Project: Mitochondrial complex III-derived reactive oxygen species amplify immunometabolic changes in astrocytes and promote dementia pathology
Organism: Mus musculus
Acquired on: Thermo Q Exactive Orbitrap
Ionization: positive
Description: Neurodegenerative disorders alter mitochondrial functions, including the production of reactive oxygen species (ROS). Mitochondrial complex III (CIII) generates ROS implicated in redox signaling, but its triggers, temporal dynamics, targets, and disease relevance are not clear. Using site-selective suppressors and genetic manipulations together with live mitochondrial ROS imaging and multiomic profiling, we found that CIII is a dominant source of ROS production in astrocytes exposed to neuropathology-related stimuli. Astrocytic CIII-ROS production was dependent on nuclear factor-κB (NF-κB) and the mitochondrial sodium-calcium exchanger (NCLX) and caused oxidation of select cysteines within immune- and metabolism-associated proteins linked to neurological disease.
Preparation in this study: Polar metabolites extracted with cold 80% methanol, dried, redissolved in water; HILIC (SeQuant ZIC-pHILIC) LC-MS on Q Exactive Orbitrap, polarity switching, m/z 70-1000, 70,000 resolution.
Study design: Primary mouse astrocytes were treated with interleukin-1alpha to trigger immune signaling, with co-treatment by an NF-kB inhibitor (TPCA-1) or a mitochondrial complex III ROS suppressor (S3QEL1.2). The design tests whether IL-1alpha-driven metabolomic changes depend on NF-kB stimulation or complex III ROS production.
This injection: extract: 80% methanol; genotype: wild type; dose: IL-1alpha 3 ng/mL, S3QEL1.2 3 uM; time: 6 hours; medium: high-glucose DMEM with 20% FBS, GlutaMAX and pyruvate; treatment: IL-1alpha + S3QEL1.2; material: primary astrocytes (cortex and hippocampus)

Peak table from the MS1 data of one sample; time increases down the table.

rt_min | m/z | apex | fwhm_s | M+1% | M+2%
12.00 | 187.071 | 1.3e5 | 11 | - | -
12.00 | 245.056 | 1.1e5 | 9 | - | -
12.00 | 569.055 | 9.4e4 | 11 | - | -
12.00 | 314.095 | 9.2e4 | 7 | - | -
12.00 | 289.079 | 6.5e4 | 13 | - | -
12.00 | 224.066 | 6.2e4 | 10 | - | -
12.00 | 198.097 | 6.1e4 | 24 | - | -
12.00 | 257.074 | 5.8e4 | 10 | - | -
12.00 | 289.161 | 4.3e4 | 12 | - | -
12.00 | 261.155 | 3.4e4 | 7 | - | -
12.02 | 191.066 | 3.6e5 | 13 | - | -
12.02 | 492.125 | 1.1e5 | 12 | - | -
12.02 | 494.081 | 9.1e4 | 7 | - | -
12.02 | 198.037 | 7.7e4 | 7 | - | -
12.02 | 234.097 | 4.3e4 | 13 | - | -
12.02 | 152.082 | 4.3e4 | 52 | - | -
12.02 | 163.071 | 4.2e4 | 11 | - | -
12.02 | 160.097 | 3.6e4 | 30 | - | -
12.04 | 375.043 | 2.2e5 | 10 | - | -
12.04 | 86.060 | 1.6e5 | 72 | - | -
12.04 | 406.038 | 1.4e5 | 9 | - | -
12.04 | 384.056 | 1.1e5 | 11 | - | -
12.04 | 267.097 | 1.0e5 | 12 | - | -
12.04 | 618.272 | 8.1e4 | 13 | - | -
12.04 | 184.065 | 7.6e4 | 24 | - | -
12.04 | 413.028 | 7.0e4 | 7 | - | -
12.04 | 414.075 | 6.9e4 | 9 | - | -
12.04 | 220.081 | 6.8e4 | 21 | - | -
12.04 | 217.082 | 5.7e4 | 15 | - | -
12.04 | 248.169 | 4.2e4 | 161 | - | -
12.06 | 564.097 | 3.1e5 | 10 | 11 | -
12.06 | 586.080 | 8.8e4 | 6 | - | -
12.06 | 468.182 | 6.1e4 | 16 | - | -
12.06 | 787.602 | 4.3e4 | 43 | - | -
12.06 | 203.183 | 4.3e4 | 355 | - | -
12.06 | 218.065 | 3.9e4 | 10 | - | -
12.06 | 780.092 | 3.8e4 | 6 | - | -
12.08 | 212.034 | 2.3e5 | 11 | - | -
12.08 | 775.132 | 1.3e5 | 7 | - | -
12.08 | 249.999 | 1.0e5 | 12 | - | -
12.08 | 762.592 | 9.4e4 | 29 | - | -
12.08 | 184.066 | 7.7e4 | 10 | - | -
12.08 | 446.127 | 7.2e4 | 10 | - | -
12.08 | 676.070 | 5.5e4 | 7 | - | -
12.08 | 503.149 | 4.7e4 | 5 | - | -
12.08 | 270.148 | 4.2e4 | 29 | - | -
12.08 | 784.581 | 3.7e4 | 16 | - | -
12.08 | 230.042 | 3.5e4 | 6 | - | -
12.08 | 123.979 | 3.4e4 | 9 | - | -
12.10 | 656.096 | 2.6e5 | 9 | 14 | -
12.10 | 395.108 | 2.4e5 | 11 | - | -
12.10 | 325.101 | 1.6e5 | 9 | - | -
12.10 | 434.110 | 1.3e5 | 10 | - | -
12.10 | 850.106 | 1.2e5 | 9 | 22 | -
12.10 | 270.096 | 7.4e4 | 11 | - | -
12.10 | 122.995 | 5.4e4 | 9 | - | -
12.10 | 195.088 | 4.6e4 | 12 | - | -
12.10 | 510.026 | 4.0e4 | 9 | - | -
12.10 | 307.083 | 3.9e4 | 33 | - | -
12.10 | 730.161 | 3.4e4 | 6 | - | -
12.10 | 358.112 | 3.3e4 | 6 | - | -
12.12 | 114.066 | 4.5e5 | 22 | - | -
12.12 | 216.014 | 4.4e5 | 15 | - | -
12.12 | 213.040 | 4.0e5 | 10 | - | -
12.12 | 290.020 | 4.0e5 | 12 | - | -
12.12 | 639.072 | 3.3e5 | 10 | 15 | -
12.12 | 519.126 | 3.2e5 | 11 | 14 | -
12.12 | 845.149 | 1.6e5 | 7 | - | -
12.12 | 195.016 | 1.5e5 | 10 | - | -
12.12 | 225.072 | 1.2e5 | 65 | - | -
12.12 | 343.112 | 1.2e5 | 6 | - | -
12.12 | 194.032 | 1.1e5 | 12 | - | -
12.12 | 867.130 | 1.1e5 | 6 | - | -
12.12 | 315.079 | 6.8e4 | 11 | - | -
12.12 | 340.028 | 5.4e4 | 12 | - | -
12.12 | 325.042 | 5.4e4 | 11 | - | -
12.12 | 405.068 | 5.0e4 | 9 | - | -
12.12 | 467.043 | 4.9e4 | 10 | - | -
12.12 | 150.112 | 4.8e4 | 133 | - | -
12.12 | 787.667 | 4.6e4 | 35 | - | -
12.12 | 872.085 | 4.1e4 | 6 | - | -
12.12 | 255.064 | 4.0e4 | 15 | - | -
12.12 | 178.122 | 3.9e4 | 78 | - | -
12.12 | 264.047 | 3.6e4 | 24 | - | -
12.12 | 759.636 | 3.6e4 | 38 | - | -
12.12 | 461.034 | 3.6e4 | 9 | - | -
12.14 | 429.040 | 2.6e5 | 21 | 22 | -
12.14 | 483.045 | 1.5e5 | 10 | - | -
12.14 | 810.599 | 1.4e5 | 65 | - | -
12.14 | 250.092 | 1.2e5 | 12 | - | -
12.14 | 450.018 | 1.2e5 | 21 | - | -
12.14 | 227.060 | 8.1e4 | 18 | - | -
12.14 | 316.065 | 5.4e4 | 11 | - | -
12.14 | 758.568 | 4.9e4 | 33 | - | -
12.14 | 733.555 | 4.8e4 | 33 | - | -
12.14 | 783.571 | 4.5e4 | 27 | - | -
12.14 | 134.027 | 4.0e4 | 16 | - | -
12.14 | 262.139 | 4.0e4 | 17 | - | -
12.14 | 809.587 | 3.5e4 | 18 | - | -
12.14 | 678.076 | 3.3e4 | 6 | - | -
12.14 | 815.694 | 3.1e4 | 12 | - | -
12.16 | 788.615 | 1.4e5 | 62 | - | -
12.16 | 826.189 | 1.4e5 | 10 | - | -
12.16 | 237.996 | 1.1e5 | 14 | - | -
12.16 | 535.095 | 7.3e4 | 9 | - | -
12.16 | 661.054 | 6.2e4 | 12 | - | -
12.16 | 285.069 | 6.1e4 | 6 | - | -
12.16 | 491.032 | 5.2e4 | 11 | - | -
12.16 | 327.075 | 4.9e4 | 6 | - | -
12.16 | 285.120 | 4.9e4 | 21 | - | -
12.16 | 312.002 | 4.8e4 | 12 | - | -
12.16 | 812.612 | 4.3e4 | 59 | - | -
12.16 | 255.097 | 4.2e4 | 56 | - | -
12.16 | 102.066 | 3.1e4 | 21 | - | -
12.18 | 295.149 | 3.1e5 | 37 | - | -
12.18 | 735.571 | 1.4e5 | 31 | - | -
12.18 | 263.087 | 9.6e4 | 12 | - | -
12.18 | 960.140 | 4.8e4 | 7 | - | -
12.18 | 416.116 | 4.8e4 | 7 | - | -
12.18 | 304.161 | 3.9e4 | 7 | - | -
12.18 | 256.006 | 3.7e4 | 14 | - | -
12.18 | 836.613 | 3.1e4 | 12 | - | -
12.21 | 819.123 | 4.3e5 | 9 | 27 | 11
12.21 | 324.128 | 2.1e5 | 10 | - | -
12.21 | 841.105 | 1.9e5 | 9 | 26 | -
12.21 | 291.155 | 1.2e5 | 11 | - | -
12.21 | 112.050 | 1.2e5 | 17 | - | -
12.21 | 616.044 | 1.1e5 | 9 | - | -
12.21 | 749.106 | 1.0e5 | 10 | - | -
12.21 | 637.136 | 7.6e4 | 7 | - | -
12.21 | 314.084 | 6.6e4 | 15 | - | -
12.21 | 415.122 | 5.9e4 | 7 | - | -
12.21 | 863.085 | 4.2e4 | 5 | - | -
12.23 | 263.123 | 3.9e5 | 9 | 10 | -
12.23 | 422.035 | 2.6e5 | 15 | - | -
12.23 | 271.035 | 1.7e5 | 7 | - | -
12.23 | 351.040 | 9.4e4 | 12 | - | -
12.25 | 338.076 | 2.0e5 | 13 | - | -
12.25 | 652.052 | 1.3e5 | 6 | - | -
12.25 | 381.150 | 9.9e4 | 10 | - | -
12.25 | 296.097 | 4.6e4 | 10 | - | -
12.27 | 405.009 | 1.9e5 | 13 | - | -
12.27 | 293.097 | 9.4e4 | 16 | - | -
12.27 | 411.160 | 7.7e4 | 18 | - | -
12.27 | 325.062 | 5.1e4 | 17 | - | -
12.29 | 706.064 | 3.9e5 | 7 | 18 | -
12.29 | 203.048 | 2.2e5 | 7 | - | -
12.29 | 262.038 | 1.6e5 | 13 | - | -
12.29 | 529.919 | 1.2e5 | 5 | - | -
12.29 | 253.008 | 1.0e5 | 7 | - | -
12.29 | 250.037 | 4.8e4 | 16 | - | -
12.31 | 335.073 | 4.8e5 | 11 | 11 | -
12.31 | 459.902 | 2.2e5 | 6 | - | -
12.31 | 221.076 | 2.2e5 | 8 | - | -
12.31 | 349.054 | 1.9e5 | 12 | - | -
12.31 | 137.046 | 1.5e5 | 35 | - | -
12.31 | 127.039 | 1.5e5 | 28 | - | -
12.31 | 122.027 | 9.2e4 | 33 | - | -
12.31 | 150.079 | 8.8e4 | 18 | - | -
12.31 | 248.087 | 8.5e4 | 12 | - | -
12.31 | 241.048 | 8.3e4 | 8 | - | -
12.31 | 184.048 | 6.6e4 | 12 | - | -
12.31 | 140.070 | 6.2e4 | 18 | - | -
12.31 | 115.039 | 4.9e4 | 12 | - | -
12.31 | 248.032 | 4.6e4 | 28 | - | -
12.31 | 352.949 | 4.5e4 | 5 | - | -
12.31 | 165.066 | 4.3e4 | 13 | - | -
12.31 | 156.065 | 3.8e4 | 32 | - | -
12.33 | 231.026 | 3.7e5 | 11 | - | -
12.33 | 292.102 | 3.6e5 | 7 | 16 | -
12.33 | 274.092 | 3.5e5 | 8 | 11 | -
12.33 | 182.081 | 1.7e5 | 13 | - | -
12.33 | 248.052 | 1.7e5 | 12 | - | -
12.33 | 194.032 | 1.2e5 | 7 | - | -
12.33 | 389.131 | 1.1e5 | 8 | - | -
12.33 | 136.076 | 6.1e4 | 111 | - | -
12.33 | 229.227 | 6.0e4 | 266 | - | -
12.33 | 244.033 | 4.9e4 | 18 | - | -
12.33 | 160.060 | 4.9e4 | 60 | - | -
12.33 | 230.042 | 4.5e4 | 24 | - | -
12.33 | 133.049 | 4.1e4 | 6 | - | -
12.33 | 228.232 | 3.6e4 | 173 | - | -
12.35 | 300.983 | 2.4e5 | 23 | - | -
12.35 | 192.022 | 2.0e5 | 13 | - | -
12.35 | 247.047 | 1.3e5 | 52 | - | -
12.35 | 337.893 | 7.6e4 | 28 | - | -
12.35 | 634.782 | 5.7e4 | 33 | - | -
12.35 | 250.047 | 5.4e4 | 18 | - | -
12.35 | 469.105 | 4.8e4 | 19 | - | -
12.37 | 653.785 | 2.8e5 | 23 | - | -
12.37 | 392.914 | 2.6e5 | 18 | - | -
12.37 | 556.793 | 2.2e5 | 30 | - | -
12.37 | 409.941 | 2.1e5 | 17 | - | -
12.37 | 213.987 | 1.7e5 | 17 | - | -
12.37 | 490.891 | 1.5e5 | 17 | - | -
12.37 | 605.894 | 1.3e5 | 18 | - | -
12.37 | 316.906 | 7.6e4 | 12 | - | -
12.37 | 475.842 | 5.8e4 | 23 | - | -
12.37 | 619.803 | 5.8e4 | 24 | - | -
12.37 | 181.037 | 5.7e4 | 17 | - | -
